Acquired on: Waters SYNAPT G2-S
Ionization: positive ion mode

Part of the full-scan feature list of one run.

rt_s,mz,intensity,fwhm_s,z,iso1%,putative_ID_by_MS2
843,603.2901,1.5e5,43,1,29,
843,538.3841,1.3e5,30,1,29,LPC 19:0; C27H56NO7P [M+H]+
843,816.5363,4.5e4,21,1,39,
843,664.5057,1.6e4,16,2,75,
849,643.2821,1.4e5,46,1,30,
849,361.2721,4.7e4,46,1,25,
849,659.2560,3.1e4,51,1,33,
849,621.2999,2.1e4,46,1,33,
849,585.2793,1.9e4,46,1,30,
849,665.2638,1.7e4,43,1,29,
857,826.5314,6.3e5,18,1,47,
857,778.5331,3.2e5,48,1,43,
857,785.5818,1.6e5,90,-,-,
857,800.5183,1.3e5,18,1,45,C44H76NNaO8P+
857,776.5160,7.5e4,18,1,45,
857,794.5065,3.4e4,51,1,15,
857,823.5429,2.9e4,51,1,39,
857,767.4581,2.6e4,25,1,50,
857,816.4889,2.5e4,21,1,55,
857,796.5791,2.1e4,43,1,48,
857,583.4664,2.0e4,18,1,43,
857,810.5026,2.0e4,21,1,43,
857,831.4919,1.7e4,60,1,71,
857,818.5620,1.7e4,44,1,49,
857,750.5005,1.6e4,18,1,51,
857,728.5186,1.5e4,43,1,39,
857,723.4872,1.5e4,34,-,-,
857,792.4901,1.5e4,30,1,57,
857,363.1707,1.3e4,21,-,-,
861,842.5051,1.2e5,30,1,48,
861,754.5339,8.4e4,34,-,-,
861,579.2667,6.7e4,18,1,29,
861,385.2721,4.0e4,34,1,25,
861,539.2742,3.7e4,21,1,31,
861,521.2637,2.3e4,21,1,31,
861,849.5021,2.0e4,60,-,-,
861,844.5819,1.9e4,21,-,-,
861,557.2844,1.8e4,21,1,27,
861,595.2400,1.4e4,18,1,34,
861,601.2489,1.3e4,18,-,-,
